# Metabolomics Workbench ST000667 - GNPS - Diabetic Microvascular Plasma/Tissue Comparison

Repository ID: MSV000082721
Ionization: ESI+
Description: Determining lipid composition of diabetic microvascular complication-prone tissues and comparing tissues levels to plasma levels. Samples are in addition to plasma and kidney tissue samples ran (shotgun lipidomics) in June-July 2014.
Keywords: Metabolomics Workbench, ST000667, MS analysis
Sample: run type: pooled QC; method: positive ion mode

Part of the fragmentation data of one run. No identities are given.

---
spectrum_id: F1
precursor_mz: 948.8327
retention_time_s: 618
mz: [313.254, 337.273, 339.286, 575.500, 599.501, 601.515, 603.529, 623.500, 625.516, 627.531, 629.548, 649.516, 651.531, 653.548, 675.530, 913.763, 931.769, 945.745]
intensity: [109, 65, 117, 530, 111, 944, 91, 92, 328, 601, 95, 626, 730, 119, 419, 76, 1000, 62]

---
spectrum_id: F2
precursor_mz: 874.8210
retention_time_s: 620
mz: [261.221, 262.225, 263.235, 573.485, 574.489, 575.496, 576.506, 577.510, 578.521, 579.523, 599.502, 600.505, 601.509, 602.519, 603.524, 839.736, 857.748, 871.972]
intensity: [57, 51, 50, 135, 401, 671, 808, 1000, 528, 541, 198, 742, 934, 154, 188, 123, 720, 60]

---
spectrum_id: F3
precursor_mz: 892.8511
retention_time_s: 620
mz: [262.254, 549.485, 575.377, 575.499, 576.511, 577.518, 579.528, 600.507, 601.515, 603.527, 605.546, 612.606, 619.535, 827.647, 845.680, 857.706, 875.740, 892.839]
intensity: [97, 34, 51, 71, 89, 618, 68, 45, 57, 40, 116, 168, 35, 73, 56, 83, 40, 1000]

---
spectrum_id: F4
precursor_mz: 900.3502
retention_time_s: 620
mz: [339.288, 575.498, 576.505, 577.512, 598.489, 599.501, 600.505, 601.516, 602.520, 603.528, 604.536, 605.540, 625.520, 626.520, 627.522, 864.747, 882.759, 883.762]
intensity: [32, 63, 115, 29, 44, 394, 832, 565, 1000, 259, 280, 43, 54, 138, 35, 61, 446, 111]

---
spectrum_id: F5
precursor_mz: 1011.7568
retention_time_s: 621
mz: [195.035, 373.217, 663.502, 827.696, 853.716, 877.720, 903.730, 904.728, 905.753, 928.745, 929.747, 943.674, 953.753, 967.700, 1011.748]
intensity: [340, 38, 21, 50, 65, 614, 22, 24, 25, 40, 1000, 406, 34, 33, 990]

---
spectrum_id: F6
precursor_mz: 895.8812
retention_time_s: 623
mz: [577.521, 578.529, 579.527, 580.522, 587.499, 589.519, 591.524, 599.502, 601.521, 603.545, 613.505, 639.418, 827.709, 829.726, 830.647, 860.700, 878.733, 878.819]
intensity: [212, 160, 223, 249, 726, 1000, 150, 639, 777, 110, 97, 106, 401, 145, 121, 148, 150, 133]

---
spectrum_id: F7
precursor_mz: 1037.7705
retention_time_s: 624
mz: [195.035, 577.517, 827.707, 828.690, 843.657, 843.696, 849.801, 853.715, 855.723, 879.733, 903.735, 927.719, 927.746, 955.769, 969.689, 969.730, 1020.712]
intensity: [493, 23, 32, 27, 31, 39, 47, 359, 160, 230, 1000, 49, 25, 260, 88, 58, 36]

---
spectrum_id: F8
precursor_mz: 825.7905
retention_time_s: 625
mz: [523.469, 524.472, 525.477, 526.480, 549.489, 550.490, 551.492, 552.498, 553.510, 554.510, 577.516, 578.520, 579.520, 580.526, 607.555, 608.560, 808.741]
intensity: [126, 360, 573, 378, 112, 484, 1000, 837, 188, 148, 50, 208, 493, 424, 44, 39, 29]

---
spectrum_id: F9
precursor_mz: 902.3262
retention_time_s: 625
mz: [339.290, 577.516, 578.519, 579.525, 580.528, 597.861, 600.505, 601.515, 602.519, 603.529, 604.534, 605.536, 613.893, 627.520, 628.529, 866.755, 884.761, 902.317]
intensity: [70, 211, 584, 803, 517, 387, 115, 502, 1000, 361, 446, 107, 194, 181, 222, 67, 401, 636]

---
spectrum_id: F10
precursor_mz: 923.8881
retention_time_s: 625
mz: [311.238, 339.289, 575.496, 576.495, 577.519, 578.517, 601.519, 602.513, 603.541, 619.616, 622.499, 623.501, 624.506, 649.522, 650.521, 905.839, 905.867, 906.760]
intensity: [59, 47, 73, 65, 650, 1000, 87, 126, 54, 56, 51, 180, 294, 115, 297, 152, 51, 216]

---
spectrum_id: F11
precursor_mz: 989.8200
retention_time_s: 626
mz: [59.062, 549.484, 551.499, 575.496, 577.527, 603.531, 623.523, 665.432, 854.731, 855.729, 869.676, 904.714, 904.754, 907.770, 921.678, 929.713, 930.734, 989.821]
intensity: [31, 37, 35, 22, 40, 66, 42, 38, 32, 169, 30, 43, 82, 71, 383, 1000, 23, 994]

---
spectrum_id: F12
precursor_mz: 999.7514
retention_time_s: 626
mz: [143.118, 195.036, 575.499, 576.486, 577.511, 578.519, 601.516, 602.513, 604.532, 853.696, 853.729, 879.743, 922.667, 939.755, 957.763, 981.685, 982.688, 999.751]
intensity: [73, 1000, 104, 36, 133, 85, 126, 79, 39, 46, 53, 167, 143, 359, 137, 50, 684, 878]

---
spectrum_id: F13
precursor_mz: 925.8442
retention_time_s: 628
mz: [203.180, 269.226, 287.237, 339.289, 577.516, 578.520, 602.521, 603.532, 604.536, 623.500, 624.503, 625.516, 626.520, 627.531, 628.535, 651.533, 652.535, 908.773]
intensity: [69, 65, 110, 76, 117, 174, 62, 579, 1000, 99, 209, 216, 433, 104, 196, 69, 176, 508]

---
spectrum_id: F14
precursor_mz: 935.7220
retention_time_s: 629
mz: [853.719, 918.761, 930.755]
intensity: [1000, 50, 222]

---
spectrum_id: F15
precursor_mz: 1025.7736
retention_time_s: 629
mz: [116.968, 195.036, 601.507, 603.543, 875.784, 879.743, 905.743, 948.676, 965.746, 1008.706, 1025.765]
intensity: [49, 1000, 25, 25, 45, 42, 55, 25, 38, 104, 999]

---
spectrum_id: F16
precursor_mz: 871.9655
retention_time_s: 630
mz: [195.037, 572.584, 574.483, 574.507, 574.568, 574.592, 598.494, 600.481, 600.607, 813.638, 854.723, 854.806, 854.824]
intensity: [144, 1000, 99, 248, 50, 223, 51, 203, 101, 236, 121, 363, 181]

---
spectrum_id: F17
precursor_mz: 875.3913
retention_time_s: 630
mz: [263.237, 265.253, 313.273, 339.289, 573.484, 575.500, 576.505, 577.515, 578.520, 601.515, 602.521, 603.531, 604.535, 839.744, 857.754, 858.757]
intensity: [44, 29, 28, 25, 28, 953, 298, 888, 281, 1000, 331, 105, 37, 22, 110, 62]

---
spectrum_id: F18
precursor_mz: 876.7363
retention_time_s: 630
mz: [263.237, 264.240, 265.249, 314.277, 574.490, 575.501, 576.506, 577.510, 578.521, 579.524, 601.517, 602.521, 603.525, 604.537, 605.536, 841.752, 859.763, 873.974]
intensity: [34, 29, 27, 21, 23, 318, 853, 1000, 798, 747, 260, 878, 951, 82, 101, 46, 276, 41]

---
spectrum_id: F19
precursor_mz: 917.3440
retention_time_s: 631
mz: [611.877, 612.883, 613.890, 614.893, 917.339]
intensity: [160, 1000, 742, 94, 980]

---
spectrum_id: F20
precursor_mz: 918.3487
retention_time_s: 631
mz: [611.894, 612.884, 613.888, 614.896, 915.393, 918.345]
intensity: [40, 259, 1000, 248, 27, 764]

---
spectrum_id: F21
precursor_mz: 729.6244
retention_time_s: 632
mz: [59.063, 161.141, 207.210, 245.230, 273.250, 287.276, 369.352, 369.378, 410.389, 664.421, 712.504, 729.625]
intensity: [473, 25, 14, 31, 16, 17, 618, 85, 80, 25, 132, 1000]

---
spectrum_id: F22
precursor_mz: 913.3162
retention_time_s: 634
mz: [264.268, 287.237, 591.531, 592.540, 608.860, 609.864, 610.870, 611.874, 612.879, 613.524, 614.623, 625.515, 630.613, 632.630, 894.858, 895.780, 905.749, 913.316]
intensity: [91, 39, 292, 82, 207, 218, 219, 117, 83, 74, 92, 75, 51, 38, 401, 38, 119, 1000]

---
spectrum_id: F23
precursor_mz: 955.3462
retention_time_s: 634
mz: [59.062, 577.515, 600.504, 601.503, 602.535, 605.537, 625.515, 627.549, 635.648, 653.558, 654.542, 655.549, 655.568, 656.552, 671.516, 673.511, 937.808, 955.347]
intensity: [79, 154, 56, 112, 56, 56, 97, 103, 58, 82, 144, 185, 63, 59, 59, 71, 207, 1000]

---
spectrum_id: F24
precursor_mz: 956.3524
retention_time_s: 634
mz: [59.063, 603.527, 606.569, 614.504, 651.539, 655.558, 656.560, 671.500, 673.513, 699.525, 920.909, 938.886, 956.349]
intensity: [41, 51, 43, 29, 30, 38, 45, 101, 128, 31, 45, 113, 1000]

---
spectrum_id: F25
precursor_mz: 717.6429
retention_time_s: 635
mz: [147.117, 148.120, 161.131, 162.134, 243.207, 244.212, 369.350, 370.354, 371.358, 372.362]
intensity: [21, 21, 23, 26, 20, 26, 330, 880, 1000, 278]

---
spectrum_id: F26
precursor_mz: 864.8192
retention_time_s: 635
mz: [549.486, 563.498, 564.503, 565.509, 566.520, 567.522, 575.502, 576.505, 577.508, 578.522, 579.524, 589.517, 590.519, 591.524, 592.537, 593.542, 604.536, 605.542]
intensity: [164, 354, 786, 1000, 309, 416, 110, 291, 567, 391, 379, 238, 694, 861, 113, 138, 246, 305]

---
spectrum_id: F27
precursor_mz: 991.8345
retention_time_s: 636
mz: [59.064, 551.501, 577.521, 856.734, 857.745, 923.684, 931.717, 991.843]
intensity: [29, 63, 65, 42, 129, 57, 1000, 695]

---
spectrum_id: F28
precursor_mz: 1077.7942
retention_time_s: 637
mz: [195.036, 217.017, 577.526, 850.769, 855.732, 855.758, 877.794, 881.758, 882.761, 883.761, 1030.814, 1077.792]
intensity: [373, 50, 36, 34, 22, 22, 25, 58, 290, 1000, 34, 857]

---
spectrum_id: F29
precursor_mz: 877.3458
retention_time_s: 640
mz: [265.253, 575.502, 577.516, 578.522, 579.531, 603.531, 604.538, 605.547, 859.770]
intensity: [33, 121, 1000, 146, 101, 787, 100, 22, 38]

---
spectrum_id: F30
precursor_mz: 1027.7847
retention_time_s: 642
mz: [116.967, 195.036, 603.526, 604.539, 881.739, 882.776, 907.787, 958.788, 967.751, 967.787, 1010.680, 1010.719, 1027.783]
intensity: [47, 971, 32, 24, 24, 48, 39, 30, 53, 41, 24, 175, 1000]

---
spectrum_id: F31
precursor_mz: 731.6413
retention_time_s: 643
mz: [59.062, 59.078, 147.114, 184.073, 369.354, 410.384, 671.575, 672.584, 731.646]
intensity: [267, 41, 31, 131, 103, 52, 264, 705, 1000]

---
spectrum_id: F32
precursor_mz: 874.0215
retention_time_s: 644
mz: [573.490, 574.480, 574.587, 575.514, 576.493, 576.515, 577.524, 578.510, 591.529, 599.507, 600.502, 601.490, 602.520, 603.546, 800.707, 856.742, 856.771, 856.828]
intensity: [170, 494, 1000, 243, 422, 548, 244, 195, 407, 732, 733, 149, 174, 108, 239, 569, 401, 494]

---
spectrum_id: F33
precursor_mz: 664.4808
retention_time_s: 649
mz: [124.978, 135.119, 243.210, 331.373, 369.348, 369.374, 496.279, 549.466, 552.334, 608.405, 646.167, 647.431, 647.531]
intensity: [106, 99, 30, 52, 1000, 55, 63, 155, 111, 93, 48, 96, 337]

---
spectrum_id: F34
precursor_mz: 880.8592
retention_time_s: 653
mz: [551.502, 577.518, 578.522, 579.527, 580.537, 581.540, 605.549, 606.553, 607.557, 863.798, 877.992]
intensity: [105, 239, 764, 980, 727, 763, 225, 741, 1000, 33, 28]

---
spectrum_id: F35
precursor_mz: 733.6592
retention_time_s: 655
mz: [59.063, 149.136, 410.378]
intensity: [1000, 24, 80]

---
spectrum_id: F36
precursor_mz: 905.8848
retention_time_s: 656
mz: [265.253, 575.503, 576.503, 577.517, 578.519, 603.534, 604.537, 605.548, 606.551, 607.566, 608.567, 631.563, 632.567, 888.806, 902.921]
intensity: [21, 23, 40, 37, 64, 479, 831, 610, 1000, 93, 187, 49, 116, 62, 28]

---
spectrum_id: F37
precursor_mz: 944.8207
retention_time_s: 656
mz: [369.350, 575.509, 577.508, 601.521, 602.517, 603.528, 645.581, 646.585, 647.594, 649.599, 662.707, 671.595, 673.619, 738.629, 738.664, 871.768, 909.855, 927.827]
intensity: [68, 215, 42, 254, 144, 468, 1000, 35, 417, 62, 36, 229, 72, 52, 47, 823, 42, 142]

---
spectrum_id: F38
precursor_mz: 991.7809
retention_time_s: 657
mz: [143.119, 579.538, 580.534, 603.497, 871.765, 871.817, 872.764, 909.783, 931.764, 949.792, 974.723, 991.791]
intensity: [57, 113, 62, 26, 126, 25, 21, 1000, 60, 64, 142, 778]

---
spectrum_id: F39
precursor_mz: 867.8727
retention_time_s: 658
mz: [253.253, 578.676, 579.531, 580.534, 865.014]
intensity: [30, 27, 730, 1000, 30]

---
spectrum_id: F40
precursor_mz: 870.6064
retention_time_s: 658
mz: [253.253, 254.256, 327.290, 578.663, 578.687, 579.531, 580.535, 581.542, 581.906, 582.487, 582.542, 583.549, 810.606, 812.624, 817.608, 867.814]
intensity: [56, 31, 25, 29, 27, 615, 995, 990, 20, 45, 1000, 440, 40, 32, 21, 66]

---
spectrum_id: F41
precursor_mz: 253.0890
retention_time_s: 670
mz: [59.063, 88.939, 114.954, 116.969, 134.979, 150.954, 152.988, 179.037, 195.036, 253.090]
intensity: [399, 32, 41, 823, 70, 25, 34, 20, 1000, 132]

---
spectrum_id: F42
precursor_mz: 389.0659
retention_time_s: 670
mz: [116.969, 134.980, 152.990, 195.036, 263.017, 371.053, 389.064]
intensity: [292, 61, 20, 1000, 35, 156, 87]

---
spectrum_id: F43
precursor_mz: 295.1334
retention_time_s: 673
mz: [114.952, 116.969, 134.981, 152.990, 195.036, 237.084, 295.134]
intensity: [23, 610, 92, 28, 970, 1000, 34]

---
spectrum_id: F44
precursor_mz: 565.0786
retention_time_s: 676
mz: [195.036, 268.949, 310.991, 329.009, 340.957, 371.055, 504.977, 565.071]
intensity: [275, 44, 111, 191, 29, 1000, 32, 51]

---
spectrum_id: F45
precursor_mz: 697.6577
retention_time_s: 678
mz: [59.063, 123.112, 138.139, 147.115, 161.135, 163.149, 204.184, 217.017, 285.270, 369.344, 397.384, 398.387, 503.272, 580.537, 582.540, 679.569, 697.661]
intensity: [462, 18, 15, 28, 33, 17, 19, 14, 16, 21, 513, 661, 15, 65, 136, 17, 1000]

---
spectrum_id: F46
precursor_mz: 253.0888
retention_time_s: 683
mz: [59.063, 88.938, 114.954, 116.968, 134.979, 152.990, 195.037, 253.090]
intensity: [454, 28, 27, 836, 72, 33, 1000, 126]

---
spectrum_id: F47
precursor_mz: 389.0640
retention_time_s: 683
mz: [116.968, 134.978, 152.990, 195.036, 263.018, 302.974, 329.005, 371.054, 389.062]
intensity: [312, 43, 29, 1000, 20, 22, 30, 195, 91]

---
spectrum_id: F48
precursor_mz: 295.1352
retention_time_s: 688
mz: [114.955, 116.969, 134.979, 195.036, 237.084]
intensity: [21, 578, 75, 935, 1000]

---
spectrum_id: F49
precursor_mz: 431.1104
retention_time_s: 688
mz: [116.968, 134.979, 152.990, 195.037, 237.083, 344.957, 431.116]
intensity: [186, 31, 26, 645, 1000, 24, 84]

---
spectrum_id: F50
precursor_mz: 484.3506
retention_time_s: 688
mz: [175.015, 231.075, 355.200, 411.264, 423.954, 423.992, 467.341, 484.354]
intensity: [80, 136, 414, 1000, 26, 20, 52, 100]

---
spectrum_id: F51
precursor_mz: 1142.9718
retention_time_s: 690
mz: [165.091, 429.371, 445.365, 739.578, 1125.932]
intensity: [24, 1000, 182, 29, 117]

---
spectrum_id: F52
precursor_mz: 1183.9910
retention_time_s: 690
mz: [427.353, 429.372, 430.378, 445.366, 503.420, 1183.986]
intensity: [15, 688, 18, 224, 21, 1000]

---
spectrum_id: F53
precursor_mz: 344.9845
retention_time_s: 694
mz: [104.994, 180.977, 181.012, 196.972, 199.025, 199.036, 216.034, 220.972, 240.918, 240.960, 262.981, 264.961, 266.917, 284.956, 284.980, 286.945, 328.083, 344.986]
intensity: [339, 35, 81, 41, 35, 28, 32, 71, 28, 74, 1000, 30, 48, 62, 50, 112, 292, 723]

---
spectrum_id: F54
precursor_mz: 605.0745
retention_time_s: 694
mz: [177.128, 217.017, 411.048, 605.069]
intensity: [20, 1000, 975, 139]

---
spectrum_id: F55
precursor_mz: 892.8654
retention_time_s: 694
mz: [369.348, 549.474, 563.552, 575.388, 577.513, 591.570, 593.583, 619.600, 621.618, 647.631, 827.664, 845.652, 845.682, 857.686, 857.710, 875.721, 875.844, 892.862]
intensity: [56, 33, 51, 39, 107, 189, 649, 820, 120, 123, 133, 82, 52, 48, 143, 89, 168, 1000]

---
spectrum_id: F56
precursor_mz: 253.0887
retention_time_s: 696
mz: [59.063, 88.938, 114.953, 116.969, 134.979, 152.988, 179.036, 195.036, 253.089]
intensity: [461, 40, 39, 810, 69, 29, 24, 1000, 140]

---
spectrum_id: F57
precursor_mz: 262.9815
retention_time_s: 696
mz: [64.979, 101.009, 101.950, 104.992, 116.965, 116.972, 139.024, 143.054, 161.045, 161.072, 180.981, 195.034, 204.956, 205.060, 262.982]
intensity: [34, 71, 18, 750, 151, 117, 38, 85, 27, 54, 266, 550, 15, 76, 1000]

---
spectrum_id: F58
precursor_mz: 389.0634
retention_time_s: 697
mz: [116.968, 134.978, 152.989, 195.036, 329.007, 371.054, 389.064]
intensity: [298, 50, 23, 1000, 24, 204, 84]

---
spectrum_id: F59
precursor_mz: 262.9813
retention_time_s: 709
mz: [80.951, 101.011, 101.955, 104.992, 116.967, 134.975, 143.051, 161.066, 161.965, 179.039, 180.979, 181.014, 195.035, 203.074, 203.109, 244.925, 244.976, 262.982]
intensity: [36, 124, 40, 858, 411, 35, 74, 40, 40, 43, 27, 32, 636, 133, 57, 75, 25, 1000]

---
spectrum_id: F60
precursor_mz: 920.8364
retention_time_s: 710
mz: [367.334, 369.352, 551.508, 563.536, 577.519, 605.542, 619.598, 621.615, 623.572, 647.573, 647.631, 860.587, 860.806, 903.870]
intensity: [35, 148, 25, 23, 98, 36, 131, 495, 508, 170, 1000, 25, 29, 158]

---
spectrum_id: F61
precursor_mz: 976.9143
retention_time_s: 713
mz: [521.465, 551.497, 563.507, 577.519, 591.530, 605.547, 675.629, 676.659, 677.641, 689.639, 691.655, 703.656, 705.673, 717.659, 782.568, 959.895, 973.793, 976.922]
intensity: [12, 13, 13, 99, 18, 27, 63, 15, 181, 14, 14, 161, 36, 11, 12, 13, 11, 1000]

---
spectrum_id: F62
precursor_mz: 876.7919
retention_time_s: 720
mz: [575.489, 576.502, 577.516, 578.516, 579.524, 602.513, 603.529, 841.892, 859.772, 859.901, 876.792]
intensity: [20, 24, 477, 25, 36, 16, 349, 19, 23, 11, 1000]

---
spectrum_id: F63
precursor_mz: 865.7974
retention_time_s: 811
mz: [59.063, 787.577, 805.461, 805.592, 865.793]
intensity: [84, 36, 8, 226, 1000]

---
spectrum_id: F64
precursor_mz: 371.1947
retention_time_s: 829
mz: [59.063, 104.993, 116.968, 118.985, 129.055, 134.978, 184.858, 195.036, 232.984, 268.949, 288.943, 288.994, 293.007, 294.997, 310.997, 329.007, 353.042, 371.196]
intensity: [260, 27, 420, 27, 58, 57, 50, 1000, 29, 124, 51, 37, 37, 46, 201, 282, 79, 121]

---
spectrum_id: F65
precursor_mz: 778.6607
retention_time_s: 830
mz: [209.011, 221.047, 237.041, 239.055, 253.038, 461.291, 473.328, 479.298, 489.319, 491.335, 507.330, 718.814, 725.604, 731.583, 743.617, 760.629, 761.629, 778.656]
intensity: [30, 121, 102, 29, 31, 57, 175, 49, 37, 175, 33, 26, 55, 50, 1000, 41, 254, 794]

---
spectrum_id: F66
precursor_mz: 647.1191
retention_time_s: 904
mz: [217.018, 239.001, 259.064, 357.006, 411.044, 439.016, 452.978, 453.093, 506.882, 543.014, 560.976, 586.840, 586.899, 586.961, 603.023, 628.993, 647.116]
intensity: [491, 21, 901, 25, 164, 28, 89, 1000, 30, 29, 37, 20, 28, 20, 38, 108, 78]

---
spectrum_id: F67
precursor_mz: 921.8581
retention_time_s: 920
mz: [59.063, 259.064, 685.424, 685.453, 799.828, 861.564, 861.603, 861.808, 861.948, 886.724, 921.854]
intensity: [68, 6, 14, 7, 10, 5, 35, 13, 21, 20, 1000]

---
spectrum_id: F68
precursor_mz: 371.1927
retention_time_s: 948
mz: [59.063, 104.993, 116.968, 129.055, 134.979, 184.855, 192.897, 195.036, 232.984, 266.894, 268.264, 268.949, 288.946, 288.992, 310.999, 329.007, 353.044, 371.197]
intensity: [264, 23, 444, 43, 46, 50, 23, 1000, 26, 21, 32, 117, 41, 33, 188, 304, 75, 133]

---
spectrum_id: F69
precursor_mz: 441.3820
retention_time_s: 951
mz: [59.063, 128.954, 195.032, 217.017, 227.061, 238.998, 247.088, 259.065, 298.951, 316.971, 319.001, 320.945, 336.987, 362.994, 380.956, 381.012, 382.952, 383.311]
intensity: [282, 196, 117, 171, 77, 67, 102, 265, 373, 77, 67, 87, 129, 92, 1000, 237, 127, 248]

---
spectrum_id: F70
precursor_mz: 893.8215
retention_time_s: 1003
mz: [59.063, 323.097, 324.103, 575.371, 576.382, 592.382, 699.485, 816.640, 828.661, 846.671, 858.705, 876.719, 893.823]
intensity: [74, 12, 9, 9, 20, 9, 20, 21, 110, 71, 141, 55, 1000]

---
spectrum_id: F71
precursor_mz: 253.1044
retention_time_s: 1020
mz: [59.063, 88.938, 114.952, 116.968, 134.979, 152.989, 195.036]
intensity: [441, 29, 27, 761, 65, 29, 1000]

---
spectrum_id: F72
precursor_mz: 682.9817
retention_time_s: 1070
mz: [116.969, 195.036, 348.871, 350.871, 450.976, 452.974, 470.941, 488.950, 626.993, 628.994, 645.002, 647.005, 682.976]
intensity: [33, 371, 23, 25, 210, 368, 51, 1000, 172, 255, 61, 80, 639]

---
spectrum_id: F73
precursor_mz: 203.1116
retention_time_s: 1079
mz: [59.064, 82.999, 101.009, 111.005, 119.020, 125.025, 143.019, 143.056, 161.030, 161.066, 161.093, 161.969, 173.109, 185.082, 203.113]
intensity: [28, 737, 1000, 75, 208, 23, 221, 564, 79, 282, 44, 73, 63, 44, 154]

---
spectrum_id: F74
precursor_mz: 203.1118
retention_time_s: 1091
mz: [82.999, 101.009, 111.005, 119.019, 120.940, 143.019, 143.056, 143.077, 144.021, 159.093, 161.029, 161.065, 161.099, 161.968, 173.109, 187.123, 188.129, 203.114]
intensity: [713, 1000, 89, 212, 37, 272, 577, 28, 32, 43, 70, 323, 31, 66, 82, 52, 37, 161]

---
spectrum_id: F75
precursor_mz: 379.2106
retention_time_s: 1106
mz: [149.025, 154.931, 172.943, 196.943, 214.954, 216.949, 232.964, 256.964, 257.003, 258.943, 258.962, 274.975, 275.010, 276.964, 298.952, 318.941, 318.999, 337.008]
intensity: [65, 57, 115, 89, 1000, 39, 181, 244, 95, 130, 169, 65, 117, 119, 61, 28, 70, 34]
